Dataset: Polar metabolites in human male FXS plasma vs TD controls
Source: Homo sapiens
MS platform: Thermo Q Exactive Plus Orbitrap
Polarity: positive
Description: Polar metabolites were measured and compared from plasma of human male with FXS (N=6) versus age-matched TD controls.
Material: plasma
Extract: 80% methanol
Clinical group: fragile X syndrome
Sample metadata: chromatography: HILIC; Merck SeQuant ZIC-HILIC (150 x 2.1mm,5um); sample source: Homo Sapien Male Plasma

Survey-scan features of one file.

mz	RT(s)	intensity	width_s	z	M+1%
163.042	289	1.9e5	14	-	-
198.123	289	1.1e5	50	-	-
298.114	289	9.9e4	13	-	-
257.959	289	6.3e4	23	-	-
107.049	291	2.2e5	14	-	-
131.049	291	2.2e5	16	-	-
146.117	291	1.4e5	40	-	-
171.103	291	1.1e5	13	-	-
220.133	291	8.7e4	29	-	-
202.108	291	7.5e4	40	-	-
210.050	292	3.7e5	19	-	-
149.060	292	2.8e5	16	-	-
328.138	292	1.0e5	16	-	-
134.071	292	8.0e4	33	-	-
164.082	292	7.7e4	44	-	-
383.217	292	7.2e4	20	-	-
121.076	292	6.9e4	44	-	-
259.190	292	5.0e4	34	-	-
113.071	293	2.6e5	57	-	-
190.086	293	1.7e5	16	-	-
114.028	293	1.3e5	10	-	-
227.139	293	1.2e5	9	-	-
285.005	293	8.1e4	11	-	-
82.066	293	5.3e4	32	-	-
201.160	293	4.9e4	43	-	-
244.063	295	1.5e5	11	-	-
103.123	295	9.9e4	21	-	-
170.092	295	8.2e4	24	-	-
168.090	295	7.9e4	16	-	-
181.141	295	7.8e4	17	-	-
546.487	295	7.8e4	21	-	-
161.096	295	7.6e4	19	-	-
131.081	295	7.3e4	46	-	-
100.051	295	6.6e4	10	-	-
132.055	295	4.3e4	24	-	-
138.066	296	1.3e5	53	-	-
118.082	296	1.2e5	16	-	-
428.275	296	8.9e4	20	-	-
180.113	296	8.5e4	54	-	-
313.175	296	8.1e4	17	-	-
142.105	296	7.0e4	39	-	-
157.170	296	6.4e4	46	-	-
277.094	296	4.7e4	24	-	-
98.072	298	4.6e5	199	-	-
87.056	298	7.5e4	31	-	-
104.111	298	7.3e4	11	-	-
203.139	298	6.9e4	21	-	-
206.103	298	6.8e4	14	-	-
787.602	298	6.2e4	7	-	-
126.066	299	2.5e5	17	-	-
170.064	299	8.3e4	21	-	-
103.087	299	6.7e4	19	-	-
108.045	299	5.5e4	33	-	-
445.164	299	5.2e4	24	-	-
162.125	301	1.3e5	13	-	-
154.053	301	1.1e5	14	-	-
263.110	301	8.9e4	10	-	-
236.035	301	8.5e4	20	-	-
178.097	301	7.6e4	40	-	-
160.062	301	7.6e4	29	-	-
782.567	301	7.0e4	29	-	-
252.048	301	7.0e4	16	-	-
263.160	301	6.6e4	13	-	-
270.108	301	5.8e4	9	-	-
257.149	301	5.3e4	14	-	-
143.118	302	3.2e5	19	-	-
190.050	302	1.3e5	20	-	-
118.082	302	1.3e5	23	-	-
178.072	302	8.9e4	30	-	-
208.133	302	8.7e4	49	-	-
200.092	302	6.7e4	19	-	-
182.084	302	6.2e4	24	-	-
122.077	302	5.8e4	9	-	-
200.058	302	5.1e4	14	-	-
202.155	302	4.4e4	27	-	-
150.091	302	4.3e4	14	-	-
142.086	303	2.2e5	17	-	-
182.104	303	2.0e5	10	-	-
175.001	303	2.0e5	17	-	-
294.154	303	1.8e5	19	-	-
133.097	303	1.7e5	204	-	-
170.081	303	8.2e4	46	-	-
88.073	303	6.8e4	26	-	-
193.108	303	5.3e4	20	-	-
227.102	303	5.2e4	30	-	-
232.083	303	4.7e4	10	-	-
181.108	303	4.4e4	13	-	-
140.082	305	2.0e5	174	-	-
138.043	305	1.8e5	11	-	-
186.112	305	1.6e5	14	-	-
284.196	305	6.4e4	19	-	-
141.051	305	5.9e4	16	-	-
176.875	305	4.0e4	13	-	-
147.055	306	6.2e4	33	-	-
88.112	308	3.5e5	73	-	-
209.149	308	7.0e4	11	-	-
113.090	308	6.5e4	23	-	-
136.067	308	6.4e4	19	-	-
117.139	308	5.9e4	24	-	-
124.041	308	5.6e4	7	-	-
244.111	308	5.2e4	9	-	-
172.144	308	5.0e4	17	-	-
207.113	308	4.1e4	10	-	-
172.097	309	1.0e5	30	-	-
178.108	309	5.2e4	11	-	-
196.133	309	5.0e4	17	-	-
200.176	311	1.4e5	14	-	-
202.144	311	7.8e4	16	-	-
204.138	311	5.1e4	11	-	-
175.098	311	5.1e4	10	-	-
120.102	312	2.2e5	24	-	-
217.118	312	1.2e5	24	-	-
122.085	312	9.0e4	17	-	-
237.123	312	5.9e4	21	-	-
178.086	313	3.6e5	19	-	-
161.165	313	1.3e5	50	-	-
181.039	313	1.0e5	20	-	-
177.095	313	5.2e4	29	-	-
140.013	315	9.8e4	17	-	-
107.967	316	1.3e5	13	-	-
132.096	316	1.3e5	10	-	-
184.068	316	1.1e5	14	-	-
116.143	316	7.6e4	42	-	-
182.058	316	6.1e4	10	-	-
291.106	316	6.1e4	11	-	-
192.065	318	2.8e5	14	-	-
136.076	318	1.3e5	22	-	-
286.128	318	1.2e5	20	-	-
230.150	318	1.1e5	89	-	-
118.092	318	6.6e4	14	-	-
84.056	318	5.1e4	14	-	-
150.128	318	4.6e4	14	-	-
128.143	318	4.2e4	7	-	-
262.164	319	4.3e5	16	1	14
94.065	319	1.7e5	27	-	-
165.062	319	1.6e5	17	-	-
102.066	319	7.8e4	14	-	-
137.107	319	6.2e4	26	-	-
216.084	319	6.2e4	14	-	-
521.511	319	6.1e4	30	-	-
759.572	319	5.3e4	9	-	-
269.124	321	4.3e5	20	-	-
130.123	321	3.9e5	103	-	-
245.149	321	1.3e5	43	-	-
212.139	321	1.1e5	52	-	-
221.092	321	9.9e4	16	-	-
210.123	321	9.7e4	27	-	-
128.126	321	8.8e4	27	-	-
319.054	321	8.1e4	13	-	-
167.093	321	7.8e4	36	-	-
179.154	321	6.4e4	9	-	-
210.095	321	5.8e4	13	-	-
261.121	321	5.7e4	22	-	-
180.129	321	5.5e4	16	-	-
114.078	321	5.1e4	23	-	-
184.133	321	5.0e4	9	-	-
116.118	321	4.7e4	17	-	-
129.139	322	2.2e5	22	-	-
151.097	322	9.1e4	54	-	-
161.071	322	5.6e4	22	-	-
146.129	322	4.7e4	11	-	-
107.061	323	1.6e5	52	-	-
222.112	323	1.3e5	21	-	-
167.118	323	7.2e4	44	-	-
179.093	323	5.5e4	9	-	-
161.092	325	3.1e5	14	-	-
129.066	325	2.2e5	19	-	-
187.071	325	1.2e5	16	-	-
226.118	325	1.1e5	22	-	-
203.081	325	7.0e4	11	-	-
135.092	325	6.5e4	40	-	-
188.092	325	5.4e4	20	-	-
127.039	325	4.7e4	16	-	-
141.121	326	1.1e5	47	-	-
210.079	326	1.0e5	26	-	-
215.102	326	6.5e4	36	-	-
117.066	326	4.5e4	14	-	-
165.102	328	1.7e5	129	-	-
184.108	328	1.4e5	30	-	-
162.102	328	1.3e5	107	-	-
182.129	328	1.2e5	49	-	-
239.149	328	1.1e5	49	-	-
176.118	328	9.9e4	13	-	-
180.102	328	9.1e4	52	-	-
310.114	328	8.6e4	43	-	-
186.076	328	8.3e4	39	-	-
175.086	328	7.9e4	19	-	-
223.107	328	7.7e4	36	-	-
108.081	328	7.6e4	34	-	-
316.189	328	7.3e4	29	-	-
164.118	328	6.8e4	30	-	-
103.123	328	5.9e4	13	-	-
172.133	328	5.4e4	10	-	-
164.070	328	5.1e4	19	-	-
236.035	328	4.2e4	9	-	-
162.076	329	1.5e5	30	-	-
232.040	329	1.4e5	19	-	-
168.113	329	1.3e5	32	-	-
190.097	329	1.1e5	141	-	-
119.118	329	9.6e4	47	-	-
96.064	329	7.6e4	56	-	-
103.087	329	6.6e4	11	-	-
251.054	329	5.8e4	9	-	-
140.126	329	5.5e4	29	-	-
104.037	329	4.7e4	11	-	-
100.051	329	4.4e4	23	-	-
204.131	331	4.4e5	17	-	-
173.092	331	2.4e5	13	-	-
156.113	331	1.4e5	57	-	-
405.199	331	1.0e5	43	-	-
142.134	331	7.7e4	19	-	-
181.133	331	6.1e4	23	-	-
167.101	331	6.0e4	24	-	-
198.087	332	3.1e5	13	-	-
191.139	332	1.7e5	26	-	-
277.199	332	1.6e5	16	-	-
277.061	332	1.2e5	19	-	-
191.186	332	8.1e4	47	-	-
119.060	332	6.5e4	29	-	-
209.149	332	6.4e4	11	-	-
200.139	332	6.0e4	16	-	-
145.049	333	3.2e5	16	-	-
205.120	333	2.7e5	14	-	-
261.087	333	2.5e5	19	-	-
174.014	333	1.5e5	11	-	-
278.247	333	7.7e4	44	-	-
111.044	333	6.5e4	40	-	-
185.165	333	5.5e4	10	-	-
183.079	335	8.1e4	19	-	-
179.081	335	6.4e4	49	-	-
86.032	335	6.3e4	10	-	-
134.081	336	2.5e5	31	-	-
159.149	336	1.2e5	21	-	-
204.098	336	8.1e4	10	-	-
184.144	336	6.6e4	42	-	-
176.066	338	1.6e5	31	-	-
321.201	338	1.5e5	16	-	-
153.102	338	1.5e5	109	-	-
303.191	338	1.3e5	10	-	-
204.216	338	8.1e4	13	-	-
181.097	339	2.0e5	198	-	-
156.076	339	1.7e5	29	-	-
204.087	339	1.3e5	14	-	-
182.165	339	1.2e5	156	-	-
89.071	339	8.7e4	59	-	-
118.071	341	4.0e5	6	-	-
223.165	341	2.4e5	13	-	-
155.045	341	1.5e5	14	-	-
212.090	341	1.3e5	7	-	-
247.092	342	2.7e5	14	-	-
127.073	342	2.5e5	14	-	-
118.712	342	1.4e5	13	-	-
114.091	343	4.2e5	191	-	-
175.071	343	4.0e5	13	-	-
295.201	343	2.8e5	11	-	-
288.191	343	2.3e5	16	-	-
220.133	343	1.1e5	13	-	-
221.186	345	4.4e5	9	-	-
123.092	345	1.8e5	96	-	-
138.049	346	4.9e5	14	-	-
118.070	346	4.5e5	7	-	-
118.104	346	4.4e5	11	-	-
176.139	346	3.3e5	13	-	-
177.134	346	2.1e5	9	-	-
249.102	346	1.4e5	13	-	-
118.046	348	4.6e5	10	-	-
132.081	348	3.6e5	14	-	-
170.060	348	2.1e5	14	-	-
189.087	348	1.5e5	16	-	-
105.045	348	1.3e5	79	-	-
213.159	348	1.1e5	40	-	-
191.102	348	7.7e4	13	-	-
227.079	349	4.0e5	11	-	-
102.055	349	2.1e5	23	-	-
283.074	349	1.1e5	16	-	-
460.148	349	9.1e4	9	-	-
118.066	351	3.7e5	17	-	-
143.154	351	1.5e5	54	-	-
279.159	351	1.4e5	74	-	-
284.070	351	8.8e4	10	-	-
112.040	351	7.0e4	9	-	-
248.149	352	4.4e5	13	-	-
144.081	352	4.4e5	20	-	-
126.074	352	1.5e5	79	-	-
209.149	352	1.3e5	49	-	-
109.063	352	1.2e5	17	-	-
193.133	352	1.1e5	74	-	-
142.050	352	8.1e4	46	-	-
174.124	353	1.2e5	19	-	-
154.050	353	1.1e5	34	-	-
186.149	353	1.1e5	10	-	-
188.092	353	1.0e5	30	-	-
355.368	353	9.5e4	19	-	-
124.040	353	7.7e4	14	-	-
126.066	355	1.9e5	23	-	-
153.066	355	1.5e5	51	-	-
171.076	355	7.8e4	36	-	-
146.129	355	7.4e4	47	-	-
215.081	355	5.9e4	11	-	-
121.040	356	3.2e5	16	-	-
116.143	356	6.8e4	50	-	-
246.108	358	2.0e5	13	-	-
339.373	358	1.7e5	73	-	-
251.117	358	1.2e5	21	-	-
183.149	358	6.7e4	17	-	-
209.128	358	6.6e4	9	-	-
140.047	358	6.3e4	10	-	-
143.039	358	6.3e4	24	-	-
228.134	358	5.6e4	23	-	-
100.051	359	2.7e5	14	-	-
183.092	359	1.1e5	24	-	-
130.097	359	9.2e4	64	-	-
149.082	359	7.7e4	13	-	-
160.076	359	7.6e4	23	-	-
365.206	359	6.8e4	23	-	-
760.583	359	6.3e4	16	-	-
318.191	359	6.2e4	9	-	-
103.087	359	5.3e4	17	-	-
161.128	361	4.1e5	24	-	-
416.373	361	3.0e5	6	-	-
278.247	361	1.9e5	7	-	-
280.139	361	1.9e5	17	-	-
185.128	361	1.7e5	36	-	-
175.108	361	1.7e5	11	-	-
143.118	361	1.7e5	10	-	-
187.144	361	1.6e5	17	-	-
101.071	361	1.6e5	66	-	-
195.122	361	1.4e5	11	-	-
144.138	361	1.4e5	16	-	-
174.112	361	1.4e5	20	-	-
136.087	361	1.4e5	77	-	-
93.045	361	1.3e5	10	-	-
116.118	361	1.2e5	40	-	-
129.139	361	1.2e5	46	-	-
220.133	361	1.0e5	24	-	-
119.049	361	9.6e4	21	-	-
275.160	361	9.5e4	16	-	-
116.082	361	9.5e4	24	-	-
112.095	361	9.2e4	47	-	-
383.217	361	8.7e4	23	-	-
313.175	361	8.1e4	27	-	-
258.108	361	7.7e4	16	-	-
161.092	361	7.5e4	14	-	-
89.071	361	7.4e4	20	-	-
259.190	361	7.3e4	16	-	-
142.123	361	6.8e4	19	-	-
270.217	361	6.5e4	29	-	-
117.066	361	6.2e4	26	-	-
136.076	361	5.9e4	13	-	-
173.071	361	5.4e4	16	-	-
99.092	362	2.4e5	71	-	-
136.043	362	1.2e5	10	-	-
152.082	362	1.0e5	44	-	-
189.131	362	9.4e4	19	-	-
221.092	362	9.2e4	43	-	-
218.113	362	8.1e4	11	-	-
96.064	362	7.7e4	26	-	-
186.076	362	7.7e4	10	-	-
199.063	362	6.6e4	11	-	-
302.121	362	6.6e4	11	-	-
178.086	363	3.0e5	14	-	-
169.076	363	2.9e5	26	-	-
190.107	363	2.5e5	70	-	-
197.092	363	8.3e4	49	-	-
202.155	363	6.5e4	33	-	-
108.045	363	6.0e4	19	-	-
130.061	365	3.6e5	13	-	-
201.087	365	1.4e5	13	-	-
134.117	365	1.1e5	53	-	-
185.071	365	7.2e4	30	-	-
257.258	365	6.2e4	13	-	-
128.143	365	5.8e4	14	-	-
97.040	365	5.5e4	23	-	-
111.056	366	4.1e5	24	-	-
124.040	366	8.2e4	40	-	-
127.039	366	5.6e4	10	-	-
158.129	368	3.7e5	132	-	-
150.077	368	3.5e5	31	-	-
128.082	368	1.9e5	53	-	-
245.160	368	1.7e5	13	-	-
159.076	368	1.6e5	40	-	-
105.122	368	1.5e5	83	-	-
168.149	368	1.2e5	116	-	-
154.086	368	9.4e4	54	-	-
208.108	368	8.7e4	63	-	-
222.123	368	7.3e4	27	-	-
207.017	368	7.0e4	11	-	-
115.070	368	6.9e4	14	-	-
267.112	368	6.1e4	17	-	-
203.102	368	4.9e4	23	-	-
144.113	369	4.1e5	100	-	-
244.079	369	1.6e5	37	-	-
228.071	369	1.2e5	16	-	-
244.049	369	1.2e5	14	-	-
131.082	369	1.2e5	47	-	-
246.094	369	8.5e4	10	-	-
253.147	369	7.3e4	14	-	-
405.199	369	6.4e4	24	-	-
111.044	369	6.0e4	14	-	-
112.040	369	5.2e4	10	-	-
